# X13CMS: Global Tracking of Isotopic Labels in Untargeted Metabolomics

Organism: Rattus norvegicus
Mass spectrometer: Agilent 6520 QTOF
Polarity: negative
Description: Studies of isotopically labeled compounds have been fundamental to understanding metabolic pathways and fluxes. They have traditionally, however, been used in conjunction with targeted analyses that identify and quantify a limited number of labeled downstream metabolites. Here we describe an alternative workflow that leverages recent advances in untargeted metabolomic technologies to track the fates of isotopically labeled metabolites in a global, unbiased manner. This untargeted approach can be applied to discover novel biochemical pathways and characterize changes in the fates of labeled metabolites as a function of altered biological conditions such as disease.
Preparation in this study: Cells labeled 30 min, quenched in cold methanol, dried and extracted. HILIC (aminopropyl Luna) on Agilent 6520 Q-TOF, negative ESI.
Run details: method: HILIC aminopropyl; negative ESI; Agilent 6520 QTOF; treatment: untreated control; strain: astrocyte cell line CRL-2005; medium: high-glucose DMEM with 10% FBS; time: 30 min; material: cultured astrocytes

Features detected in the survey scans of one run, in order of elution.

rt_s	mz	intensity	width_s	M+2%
1620	360.991	2.6e3	8	-
1625	292.078	6.2e3	82	-
1629	257.070	5.9e3	44	-
1633	118.049	7.3e3	366	-
1633	203.020	2.4e3	5	-
1637	143.022	5.2e3	82	-
1642	263.009	3.7e3	152	-
1643	203.025	2.7e3	8	-
1644	313.178	2.3e3	6	-
1645	301.094	7.1e3	82	-
1646	142.981	4.3e3	11	-
1651	315.109	3.3e3	52	-
1652	283.040	2.9e3	16	-
1652	161.045	2.4e3	197	-
1653	300.107	2.5e3	38	-
1654	203.023	2.6e3	5	-
1660	275.105	7.4e3	59	-
1660	269.086	4.6e3	62	-
1661	203.020	3.1e3	10	-
1663	87.009	9.8e3	129	-
1664	203.025	3.1e3	19	-
1665	299.072	2.5e3	38	-
1665	267.089	2.5e3	35	-
1667	196.983	5.0e3	302	-
1670	179.053	8.1e3	162	-
1678	192.955	4.0e3	384	-
1678	56.996	3.4e3	68	-
1679	114.980	5.1e3	190	-
1680	181.008	1.1e4	248	-
1680	262.954	3.2e3	44	-
1680	100.985	3.0e3	68	-
1681	246.979	3.1e3	178	-
1683	164.977	2.5e3	67	-
1684	174.990	4.7e3	68	-
1684	198.967	2.4e3	154	-
1686	158.997	5.7e3	31	-
1689	256.992	2.5e3	25	-
1693	283.028	3.8e3	43	-
1694	254.958	2.4e3	22	-
1699	299.004	4.8e3	102	-
1703	203.022	4.4e3	49	-
1705	278.983	2.6e3	22	-
1706	202.026	5.1e3	83	-
1707	236.990	4.4e3	78	-
1716	143.012	4.3e3	16	-
1723	226.082	2.5e3	78	-
1724	247.039	2.7e3	55	-
1726	278.984	2.6e3	120	-
1729	348.137	2.7e3	74	-
1743	158.990	5.5e3	81	-
1743	275.105	5.2e3	43	-
1747	315.108	2.4e3	31	-
1748	269.086	3.0e3	41	-
1749	301.094	5.6e3	50	-
1749	263.001	3.8e3	21	-
1751	296.106	7.0e3	89	-
1751	247.037	2.4e3	7	-
1752	83.025	5.4e3	259	-
1752	315.111	2.4e3	42	-
1753	290.086	2.8e3	95	-
1754	143.016	4.7e3	68	-
1763	263.003	3.5e3	9	-
1765	120.014	3.0e3	56	-
1766	286.121	1.1e4	104	-
1771	307.112	2.6e3	78	-
1776	395.135	3.5e3	69	-
1791	196.054	2.6e3	66	-
1796	263.004	3.4e3	13	-
1808	263.001	3.1e3	9	-
1809	287.050	2.4e3	53	-
1810	68.996	4.0e3	327	-
1817	263.004	2.7e3	10	-
1823	143.023	4.2e3	102	-
1835	159.001	3.5e3	9	-
1840	175.041	1.2e4	309	-
1842	159.005	4.4e3	7	-
1844	247.039	3.6e3	136	-
1848	263.004	2.4e3	12	-
1849	308.097	7.3e3	80	-
1851	252.970	3.9e3	8	-
1851	338.996	2.8e3	18	-
1854	215.031	4.2e3	177	-
1855	223.023	7.7e3	71	-
1856	61.989	1.1e4	230	-
1857	221.052	7.7e3	185	-
1863	220.994	3.2e3	74	-
1867	381.004	3.5e3	88	-
1868	252.969	5.1e3	120	-
1868	314.975	2.6e3	61	-
1871	256.994	7.4e3	118	-
1871	374.989	5.8e3	68	-
1876	317.000	3.6e3	90	-
1880	219.004	3.2e3	90	-
1881	416.968	2.7e3	88	-
1882	338.995	2.4e3	74	-
1884	359.011	7.7e3	74	-
1884	281.246	2.9e3	756	-
1885	187.008	4.2e3	96	-
1886	241.014	4.1e3	118	-
1886	247.035	2.7e3	14	-
1887	334.965	3.1e3	88	-
1887	208.934	2.7e3	64	-
1887	441.012	2.5e3	64	-
1887	343.035	3.8e3	70	-
1888	218.005	1.0e4	96	-
1888	318.992	6.0e3	88	-
1890	284.028	2.7e3	83	-
1890	285.023	2.5e3	50	-
1895	283.027	1.0e4	94	-
1898	173.006	3.4e3	99	-
1898	394.977	2.8e3	70	-
1902	254.956	3.3e3	183	-
1902	154.946	2.6e3	151	-
1902	161.011	2.4e3	26	-
1909	143.021	2.8e3	6	-
1914	160.015	2.5e3	116	-
1915	258.982	3.6e3	311	-
1917	247.039	2.7e3	55	-
1921	237.992	5.5e3	100	-
1932	223.022	4.7e3	40	-
1937	159.013	1.2e4	122	-
1940	267.071	2.7e3	27	-
1941	143.025	3.3e3	45	-
1947	132.981	3.8e3	69	-
1951	259.127	2.6e3	46	-
1953	117.003	3.3e3	65	-
1953	274.058	2.4e3	94	-
1955	333.056	5.7e3	21	-
1955	258.980	2.7e3	17	-
1956	193.042	6.9e3	18	-
1960	95.980	4.2e3	123	-
1962	134.970	5.3e3	42	-
1962	116.960	3.7e3	44	-
1964	198.961	2.5e3	43	-
1964	164.977	2.5e3	40	-
1964	156.945	2.5e3	18	-
1966	122.967	2.7e3	20	-
1967	143.025	2.9e3	19	-
1968	56.996	6.3e3	34	-
1968	100.985	5.1e3	31	-
1969	90.971	2.5e3	26	-
1970	285.097	2.5e3	23	-
1975	154.011	1.1e4	12	-
1976	208.018	3.0e3	10	-
1977	186.022	2.9e3	15	-
1977	214.028	6.5e3	19	-
1979	287.047	7.7e3	15	-
1980	135.039	1.2e4	26	-
1980	323.042	6.9e3	23	-
1981	492.073	3.0e3	21	-
1983	115.002	3.9e3	25	-
1984	470.091	4.7e3	21	-
1984	486.077	4.3e3	11	-
1984	464.083	3.1e3	20	-
1984	304.070	3.0e3	21	-
1985	244.014	9.2e3	30	-
1986	149.054	1.1e4	26	-
1987	130.042	3.3e3	24	-
1987	129.039	3.2e3	24	-
1988	150.058	5.6e3	23	-
1988	229.043	3.0e3	29	-
1988	359.041	2.9e3	30	-
1988	319.067	2.6e3	8	-
1989	506.089	4.1e3	23	-
1990	353.031	1.2e4	26	25
1990	500.078	5.9e3	22	-
1990	151.062	3.0e3	22	-
1990	230.037	2.9e3	11	-
1990	293.098	2.8e3	22	-
1991	522.062	3.7e3	23	-
1992	484.105	5.0e3	22	-
1993	478.092	2.7e3	20	-
1997	250.029	2.6e3	40	-
2002	184.000	5.9e3	41	-
2004	809.148	1.0e4	14	17
2005	831.128	5.8e3	14	24
2007	208.019	4.0e3	22	-
2008	540.049	8.8e3	21	-
2009	667.112	2.4e3	20	-
2010	684.076	4.8e3	18	-
2010	245.111	3.7e3	24	-
2010	203.022	2.6e3	41	-
2011	562.030	3.4e3	18	-
2013	236.990	2.9e3	47	-
2021	143.028	2.5e3	12	-
2023	189.001	3.7e3	20	-
2027	285.098	2.5e3	71	-
2042	122.967	5.6e3	43	-
2043	95.980	4.8e3	55	-
2043	143.031	2.6e3	23	-
2044	260.021	6.8e3	26	-
2051	100.985	1.0e4	352	-
2054	274.058	2.9e3	51	-
2054	61.989	1.2e4	55	-
2063	122.978	4.1e3	5	-
2063	120.013	3.1e3	53	-
2065	180.951	8.4e3	31	-
2065	280.035	5.8e3	17	-
2065	228.062	5.4e3	21	-
2065	548.185	2.5e3	15	-
2066	178.969	5.6e3	38	-
2066	122.980	5.2e3	8	-
2066	274.101	4.9e3	18	-
2066	427.122	3.7e3	16	-
2066	196.927	2.5e3	28	-
2067	278.044	1.1e4	27	-
2067	60.993	5.7e3	59	-
2067	195.048	2.6e3	77	-
2068	461.109	5.8e3	20	-
2068	266.039	3.8e3	27	-
2068	78.960	9.9e3	28	-
2068	425.142	4.7e3	17	-
2068	167.029	3.4e3	24	-
2069	118.048	6.3e3	52	-
2069	449.103	3.4e3	19	-
2069	142.995	3.3e3	49	-
2069	483.090	3.2e3	19	-
2071	118.952	2.6e3	31	-
2072	304.120	2.3e3	19	-
2073	144.976	5.7e3	48	-
2076	154.061	4.2e3	49	-
2079	143.030	3.1e3	74	-
2084	164.977	2.5e3	248	-
2088	248.075	5.8e3	42	-
2089	221.053	3.7e3	131	-
2096	185.076	3.2e3	317	-
2098	497.163	3.1e3	33	-
2098	179.049	2.4e3	153	-
2103	92.034	3.0e3	298	-
2108	193.052	4.0e3	388	-
2108	204.911	2.5e3	107	-
2109	114.980	2.6e3	247	-
2119	181.007	3.9e3	308	-
2119	274.058	2.8e3	238	-
2123	260.997	9.5e3	33	-
2123	247.042	2.5e3	66	-
2126	281.056	2.8e3	25	-
2127	120.013	5.4e3	38	-
2128	194.924	2.5e3	13	-
2130	442.107	3.8e3	36	-
2139	194.904	2.9e3	11	-
2141	143.030	3.2e3	61	-
2143	144.978	2.4e3	143	-
2146	188.938	3.1e3	244	-
2147	166.956	3.4e3	249	-
2151	122.967	5.4e3	241	-
2151	194.921	3.1e3	10	-
2163	247.042	2.4e3	63	-
2166	261.110	3.9e3	23	-
2170	194.918	3.6e3	8	-
2173	143.026	2.7e3	10	-
2173	174.953	2.4e3	38	-
2174	154.026	2.4e3	39	-
2175	328.055	4.2e3	63	-
2183	116.960	6.6e3	366	-
2199	143.026	2.6e3	11	-
2205	199.967	9.9e3	30	-
2209	314.116	1.2e4	30	-
2209	391.001	3.1e3	38	-
2214	174.953	2.5e3	35	-
2216	375.027	1.2e4	40	-
2218	174.956	2.6e3	8	-
2222	143.030	2.8e3	35	-
2235	176.043	2.9e3	224	-
2237	667.183	3.3e3	37	-
2240	151.983	2.7e3	25	-
2244	317.022	5.7e3	31	-
2255	247.043	2.7e3	68	-
2264	194.904	6.6e3	11	-
2264	194.930	4.0e3	11	-
2267	173.956	3.4e3	199	-
2269	134.972	7.6e3	321	-
2280	194.905	6.6e3	7	-
2282	143.031	3.2e3	42	-
2287	176.982	8.0e3	398	-
2287	116.927	4.8e3	106	-
2287	174.954	3.4e3	163	-
2288	259.125	4.3e3	24	-
2291	334.092	5.4e3	21	-
2292	245.111	6.5e3	29	-
2294	548.142	3.4e3	30	-
2295	232.923	4.2e3	90	-
2297	365.136	2.8e3	44	-
2302	133.013	6.8e3	52	-
2302	154.946	4.5e3	197	-
2304	203.065	3.6e3	38	-
2306	231.096	8.5e3	23	-
2306	194.909	8.1e3	44	-
2307	340.056	5.4e3	21	-
2308	320.074	3.3e3	18	-
2312	189.050	4.1e3	28	-
2312	247.043	2.4e3	8	-
2314	272.881	2.5e3	70	-
2319	267.089	6.7e3	25	-
2319	293.110	2.4e3	24	-
2322	68.996	3.2e3	40	-
2326	210.027	7.7e3	20	-
2326	545.156	6.3e3	20	16
2326	431.064	3.2e3	23	-
2326	429.075	3.0e3	21	-
2326	352.102	2.4e3	24	-
2326	507.052	7.7e3	29	-
2326	233.080	3.5e3	10	-
2326	285.098	3.2e3	270	-
2327	371.044	7.2e3	23	-
2327	395.062	4.2e3	28	-
2327	544.129	2.6e3	15	-
2327	157.076	2.5e3	26	-
2328	32.981	5.8e3	23	-
2328	711.146	2.6e3	14	-
2329	685.194	1.1e4	15	21
2329	379.093	1.1e4	24	11
2329	689.164	9.1e3	18	23
2329	159.065	5.9e3	26	-
2329	188.055	3.0e3	16	-
2331	351.099	1.1e4	25	-
2331	218.066	2.9e3	20	-
2332	373.079	7.3e3	25	-
2332	174.951	3.0e3	8	-
2333	229.132	7.8e3	21	-
2334	239.057	9.6e3	18	-
2334	707.174	3.3e3	17	-
2337	174.040	5.3e3	20	-
2341	175.049	1.1e4	16	-
2341	99.042	5.2e3	19	-
2341	189.073	4.4e3	19	-
2342	194.904	3.8e3	14	-
2346	145.049	4.2e3	18	-
2347	238.978	4.5e3	27	-
2351	285.097	2.8e3	62	-
2357	201.007	2.7e3	12	-
2358	199.019	2.8e3	19	-
2359	257.026	3.6e3	15	-
2359	178.986	3.2e3	18	-
2362	196.071	5.6e3	17	-
2362	273.019	2.4e3	9	-
2364	136.023	1.0e4	28	-
2369	99.042	6.9e3	24	-
2369	87.044	2.8e3	22	-
2370	143.032	4.6e3	98	-
2372	234.027	2.8e3	18	-
2372	174.015	9.6e3	20	-
2374	171.005	3.2e3	22	-
2377	644.024	3.1e3	19	-
2377	650.032	2.8e3	19	-
2379	612.088	1.1e4	23	-
2379	611.086	2.5e3	23	-
2380	188.979	7.8e3	11	-
2380	614.095	5.2e3	23	-
2380	428.077	3.7e3	25	-
2381	305.540	2.5e3	21	-
2382	129.018	2.9e3	23	-
2383	463.032	4.3e3	24	-
2383	296.054	4.1e3	23	-
2385	873.140	2.7e3	15	-
2386	469.040	4.4e3	20	-
2386	851.160	4.1e3	18	32
2386	71.014	4.1e3	49	-
2387	259.020	7.4e3	35	-
2387	268.995	2.9e3	22	-
2388	136.987	2.6e3	184	-
2389	305.046	2.4e3	7	-
2391	266.938	2.9e3	10	-
2391	691.122	2.8e3	20	-
2391	190.022	2.8e3	10	-
2392	244.995	3.7e3	7	-
2392	282.943	3.0e3	8	-
2393	210.910	4.7e3	9	-
2393	357.097	2.4e3	14	-
2394	288.886	4.5e3	10	-
2395	261.007	5.5e3	13	-
2395	291.019	2.5e3	11	-
2396	208.951	3.0e3	11	-
2397	545.025	6.8e3	21	19
2397	570.059	2.9e3	27	-
2398	593.044	4.2e3	23	-
2399	285.029	4.4e3	30	-
2399	576.080	2.5e3	27	-
2400	193.051	2.5e3	20	-
2401	384.989	2.6e3	22	-
2403	363.007	7.9e3	24	-
2403	176.927	3.3e3	7	-
2404	134.914	2.5e3	37	-
2407	642.992	3.5e3	22	-
2408	669.029	2.7e3	22	-
2409	621.009	3.4e3	21	-
2412	97.960	6.5e3	23	-
2412	178.962	6.3e3	36	-
2413	314.874	1.2e4	15	-
2413	336.856	6.2e3	21	-
2413	195.926	5.5e3	25	-
2413	232.883	5.5e3	19	-
2413	218.905	4.3e3	22	-
2413	176.922	3.7e3	13	-
2415	322.041	7.4e3	22	-
2415	420.008	3.1e3	15	-
2417	238.890	3.7e3	27	-
2418	259.837	2.4e3	19	-
2421	138.983	3.7e3	22	-
2424	252.912	1.1e4	13	-
